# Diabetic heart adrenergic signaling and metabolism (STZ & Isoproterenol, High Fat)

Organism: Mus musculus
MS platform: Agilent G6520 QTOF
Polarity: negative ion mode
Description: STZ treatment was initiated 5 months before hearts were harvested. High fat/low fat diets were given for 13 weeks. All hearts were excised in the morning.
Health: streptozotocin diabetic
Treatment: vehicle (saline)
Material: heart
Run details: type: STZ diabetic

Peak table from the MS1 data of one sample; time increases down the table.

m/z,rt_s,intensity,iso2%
344.100,1295,1.2e3,-
580.028,1295,9.3e2,-
358.114,1296,1.8e3,-
372.131,1296,8.8e2,-
261.062,1297,9.3e2,-
350.850,1298,4.0e3,-
136.887,1298,2.5e3,-
399.993,1298,1.5e3,-
270.882,1298,1.1e3,-
352.848,1298,1.1e3,-
421.995,1298,9.9e2,-
428.825,1298,8.9e2,-
135.890,1298,8.6e2,-
732.057,1299,2.1e3,-
419.999,1299,1.3e3,-
725.087,1299,9.9e2,-
517.996,1299,8.8e2,-
440.016,1300,1.9e3,-
603.945,1301,1.5e3,-
1058.111,1301,9.2e2,-
178.885,1301,8.7e2,-
732.063,1302,2.0e3,-
247.047,1302,1.7e3,-
312.890,1303,1.1e3,-
640.921,1304,1.7e3,-
756.020,1304,1.1e3,-
466.979,1305,2.5e3,-
577.044,1305,2.1e3,-
234.909,1305,1.8e3,-
484.967,1305,1.7e3,-
658.932,1305,1.4e3,-
96.966,1305,1.3e3,-
388.987,1305,1.0e3,-
1103.046,1305,8.7e2,-
654.101,1305,8.5e2,-
407.994,1306,2.3e3,-
1044.112,1306,2.3e3,-
719.034,1306,2.1e3,-
192.983,1306,1.6e3,-
1081.062,1306,1.4e3,-
373.025,1306,1.2e3,-
737.020,1306,9.2e2,-
739.031,1307,3.6e3,13
229.008,1307,3.6e3,-
150.974,1307,1.7e3,-
777.007,1307,1.1e3,-
482.958,1307,8.0e2,-
570.933,1307,7.8e2,-
755.018,1308,3.2e3,-
528.976,1308,1.6e3,-
703.055,1308,1.6e3,-
138.975,1308,1.2e3,-
776.999,1308,1.2e3,-
312.893,1308,9.6e2,-
1065.088,1309,3.6e3,24
451.002,1309,3.5e3,-
426.987,1309,2.8e3,-
510.966,1309,2.0e3,-
747.303,1309,1.6e3,20
386.986,1309,1.5e3,-
420.957,1309,1.4e3,-
1087.069,1309,1.3e3,-
582.957,1309,1.3e3,-
564.944,1309,1.3e3,-
588.942,1309,1.2e3,-
156.936,1309,1.1e3,-
267.065,1311,1.6e3,-
432.991,1311,1.4e3,-
371.014,1311,1.3e3,-
408.991,1311,1.1e3,-
390.993,1313,2.5e3,-
734.024,1313,1.4e3,-
449.999,1313,8.8e2,-
442.941,1314,1.3e3,-
426.980,1315,2.5e3,-
524.932,1315,1.9e3,-
117.924,1315,1.2e3,-
405.987,1316,8.1e2,-
174.896,1316,8.0e2,-
274.873,1317,4.2e3,-
192.904,1317,3.3e3,-
159.886,1317,2.3e3,-
177.889,1317,2.2e3,-
135.889,1317,2.1e3,-
178.882,1317,2.0e3,-
270.880,1317,1.7e3,-
132.895,1317,1.2e3,-
428.827,1320,1.5e3,26
270.883,1320,1.4e3,-
229.004,1321,2.7e3,-
461.260,1324,1.0e3,-
357.072,1325,2.5e3,-
637.098,1326,1.3e3,-
389.069,1326,1.2e3,-
346.049,1326,1.0e3,-
303.075,1327,2.7e3,-
285.064,1327,1.3e3,-
114.999,1327,1.3e3,-
280.229,1327,1.0e3,-
168.025,1328,2.7e3,-
227.058,1328,1.6e3,-
96.005,1328,1.5e3,-
124.003,1328,1.1e3,-
260.912,1328,9.6e2,-
646.097,1328,9.1e2,-
388.983,1328,8.6e2,-
174.046,1328,8.5e2,-
132.025,1329,3.8e3,-
202.027,1329,2.0e3,-
311.039,1329,1.8e3,-
173.050,1329,1.3e3,-
588.128,1330,3.4e3,-
280.003,1330,1.8e3,-
241.014,1330,1.1e3,-
422.072,1330,9.1e2,-
704.093,1330,8.2e2,-
360.028,1330,8.0e2,-
684.119,1331,2.5e3,-
325.098,1331,1.9e3,-
422.077,1331,1.1e3,-
700.089,1331,9.3e2,-
597.130,1332,3.8e3,-
331.066,1332,2.4e3,-
513.977,1332,1.7e3,-
369.554,1333,9.7e2,-
686.104,1334,1.1e3,-
189.035,1335,8.1e2,-
273.871,1339,1.1e3,-
116.952,1340,1.2e3,-
332.020,1341,1.2e3,-
268.892,1341,9.6e2,-
665.051,1342,3.6e3,14
214.907,1342,2.0e3,-
364.878,1342,1.7e3,-
687.027,1342,9.7e2,-
314.899,1342,8.5e2,-
332.849,1344,8.9e2,-
280.226,1345,8.8e2,-
157.008,1346,1.1e3,-
337.889,1346,1.0e3,-
386.976,1347,3.4e3,-
579.011,1347,2.1e3,-
385.980,1347,9.3e2,-
309.000,1348,2.5e3,-
125.020,1348,1.7e3,-
260.910,1348,1.0e3,-
155.941,1349,1.1e3,-
260.913,1349,1.0e3,-
330.903,1349,8.3e2,-
580.026,1350,1.2e3,-
335.892,1350,1.1e3,-
487.269,1350,1.1e3,-
172.997,1351,2.8e3,-
112.008,1351,1.0e3,-
129.015,1352,2.7e3,-
293.988,1353,4.1e3,-
377.983,1353,3.1e3,-
196.029,1353,1.3e3,-
449.938,1353,1.1e3,-
179.022,1353,8.2e2,-
450.935,1354,4.2e3,-
300.007,1354,2.5e3,-
147.024,1354,1.5e3,-
134.031,1354,1.5e3,-
425.080,1354,1.0e3,-
85.026,1354,1.0e3,-
230.907,1354,8.6e2,-
528.908,1354,8.4e2,-
411.066,1355,2.1e3,-
87.005,1355,1.1e3,-
456.955,1356,2.1e3,-
451.938,1357,1.2e3,-
417.086,1357,8.9e2,-
742.047,1358,3.1e3,-
620.002,1358,2.3e3,-
764.029,1358,1.2e3,-
112.046,1358,9.5e2,-
461.258,1358,8.2e2,-
380.893,1360,7.9e2,-
603.944,1362,1.3e3,-
194.903,1363,3.2e3,-
938.975,1364,8.3e2,-
274.876,1365,9.9e2,-
314.894,1366,8.3e2,-
176.891,1366,8.0e2,-
366.879,1367,1.1e3,-
260.911,1367,8.9e2,-
350.850,1369,9.5e2,-
129.015,1370,1.4e3,-
366.874,1371,1.1e3,-
196.897,1375,1.8e3,-
196.969,1375,1.1e3,-
311.896,1375,8.6e2,-
174.948,1378,2.3e3,-
330.849,1378,8.7e2,-
168.984,1379,1.7e3,-
338.885,1379,1.0e3,-
324.938,1379,8.4e2,-
272.874,1380,2.7e3,-
332.847,1381,9.5e2,-
260.910,1386,1.1e3,-
287.902,1388,1.4e3,-
559.049,1389,7.8e2,-
274.873,1390,1.6e3,-
433.283,1390,1.0e3,-
314.896,1390,9.4e2,-
395.855,1390,7.9e2,-
311.898,1391,8.6e2,-
442.854,1395,8.2e2,-
366.876,1401,1.1e3,-
138.935,1402,1.1e3,-
337.888,1403,1.5e3,-
150.963,1404,8.3e2,-
228.939,1404,8.1e2,-
246.950,1404,7.9e2,-
168.975,1405,2.5e3,-
324.927,1405,2.4e3,-
402.902,1405,1.4e3,-
78.956,1406,1.6e3,-
150.964,1406,8.3e2,-
282.242,1406,8.0e2,-
314.896,1408,1.1e3,-
156.940,1410,1.3e3,-
207.063,1411,1.4e3,-
352.846,1412,1.2e3,-
713.151,1413,1.3e3,-
372.957,1413,8.1e2,-
356.068,1414,8.8e2,-
395.857,1415,8.8e2,-
603.941,1415,8.1e2,-
280.227,1417,1.0e3,-
440.859,1419,1.1e3,-
234.914,1421,3.9e3,-
959.952,1422,8.1e2,-
418.099,1424,1.7e3,-
214.907,1425,2.3e3,-
364.879,1427,2.2e3,-
310.892,1429,2.8e3,-
330.905,1430,1.1e3,-
230.907,1430,8.4e2,-
442.857,1430,7.9e2,-
259.913,1433,1.6e3,-
366.878,1433,1.2e3,-
311.897,1436,1.0e3,-
318.876,1436,9.6e2,-
287.903,1437,1.3e3,-
338.885,1449,1.3e3,-
173.951,1453,2.2e3,-
198.949,1453,1.8e3,-
330.853,1453,9.8e2,-
352.847,1453,9.8e2,-
330.906,1453,9.3e2,-
332.849,1453,8.7e2,-
456.824,1454,9.7e2,-
474.829,1455,1.5e3,-
346.046,1455,1.2e3,-
256.228,1455,8.7e2,-
463.963,1456,1.7e3,-
503.985,1456,1.5e3,-
397.853,1456,1.2e3,-
534.794,1456,1.1e3,-
262.997,1457,3.0e3,-
347.032,1457,1.1e3,-
372.962,1460,8.9e2,-
456.818,1461,9.2e2,-
380.895,1461,8.4e2,-
155.941,1463,1.4e3,-
116.952,1463,1.2e3,-
440.859,1463,9.6e2,-
398.851,1463,9.2e2,-
350.851,1464,9.4e2,-
330.908,1464,9.0e2,-
293.880,1465,9.9e2,-
398.850,1466,9.7e2,-
338.979,1467,1.2e3,-
314.895,1469,1.3e3,-
194.898,1471,2.1e3,-
194.927,1472,1.6e3,-
603.943,1473,1.1e3,-
176.039,1475,8.8e2,-
138.934,1479,1.0e3,-
330.908,1482,9.9e2,-
959.950,1484,9.8e2,-
546.060,1485,9.2e2,-
156.940,1486,1.9e3,-
314.890,1487,1.0e3,-
347.030,1487,9.2e2,-
535.070,1488,3.9e3,-
1121.991,1489,9.1e2,-
350.848,1490,8.6e2,-
828.962,1494,1.1e3,-
342.473,1497,1.2e3,-
377.467,1497,1.0e3,-
347.035,1497,1.0e3,-
256.228,1497,9.1e2,-
338.480,1498,3.1e3,-
965.976,1498,1.7e3,-
465.058,1498,9.5e2,-
506.015,1499,1.8e3,-
370.857,1499,1.3e3,-
250.049,1499,9.8e2,-
261.505,1499,8.7e2,-
229.003,1499,8.4e2,-
382.089,1500,3.7e3,-
172.518,1500,3.2e3,-
269.509,1500,3.1e3,-
581.982,1500,2.9e3,22
599.993,1500,2.2e3,21
114.999,1500,1.4e3,-
78.956,1500,1.4e3,-
294.880,1500,1.4e3,-
250.051,1500,1.2e3,-
625.990,1500,1.0e3,-
925.118,1500,1.0e3,-
659.958,1500,9.4e2,-
442.054,1500,9.0e2,-
312.983,1500,8.6e2,-
291.487,1500,8.1e2,-
463.247,1500,8.0e2,-
346.045,1501,3.8e3,-
194.906,1501,2.3e3,-
251.499,1501,1.5e3,-
562.008,1501,1.5e3,-
504.008,1501,1.3e3,-
329.475,1501,1.2e3,-
238.508,1501,1.1e3,-
603.949,1501,1.0e3,-
541.991,1501,8.7e2,-
412.813,1501,8.3e2,-
210.991,1501,8.1e2,-
290.488,1502,4.3e3,-
500.007,1502,4.0e3,16
299.492,1502,2.7e3,-
312.490,1502,2.4e3,-
352.847,1502,1.6e3,-
274.872,1502,1.6e3,-
677.968,1502,1.5e3,-
338.981,1502,1.4e3,-
418.065,1502,1.2e3,-
162.073,1502,1.1e3,-
563.974,1502,8.2e2,-
644.002,1502,8.1e2,-
206.061,1503,2.9e3,-
266.081,1503,2.4e3,-
566.021,1504,1.0e3,-
293.881,1506,1.6e3,-
347.036,1507,1.1e3,-
116.955,1510,1.8e3,-
332.846,1514,9.2e2,-
293.884,1522,1.1e3,-
282.240,1524,7.8e2,-
474.828,1527,1.3e3,-
983.972,1527,1.2e3,-
398.849,1527,1.1e3,-
330.903,1528,1.2e3,-
311.897,1528,1.0e3,-
398.853,1528,9.9e2,-
366.877,1530,1.1e3,-
456.819,1531,8.6e2,-
280.227,1533,9.8e2,-
534.793,1536,8.5e2,-
294.882,1537,8.9e2,-
364.878,1538,2.0e3,-
280.228,1542,8.8e2,-
395.856,1545,1.0e3,-
332.848,1546,9.9e2,-
330.901,1547,1.2e3,-
366.875,1548,1.1e3,-
396.853,1549,3.4e3,-
335.891,1549,1.8e3,-
338.884,1550,1.4e3,-
370.857,1550,1.1e3,-
256.227,1550,8.8e2,-
337.888,1552,1.8e3,-
983.975,1554,1.2e3,-
259.913,1555,1.6e3,-
330.903,1555,1.1e3,-
196.899,1556,1.5e3,-
194.898,1557,2.0e3,-
440.859,1557,1.3e3,-
194.928,1558,1.8e3,-
314.896,1559,1.3e3,-
316.876,1559,9.1e2,-
366.880,1559,8.4e2,-
134.892,1559,7.9e2,-
116.955,1560,2.1e3,-
214.907,1562,2.1e3,-
318.875,1563,1.0e3,-
136.931,1564,3.9e3,-
330.908,1565,9.8e2,-
312.897,1569,2.4e3,-
330.849,1570,8.7e2,-
380.892,1570,8.5e2,-
257.916,1571,2.0e3,-
138.934,1571,1.2e3,-
230.907,1571,9.7e2,-
456.818,1571,8.5e2,-
397.852,1572,1.3e3,-
313.897,1572,8.3e2,-
260.911,1573,1.2e3,-
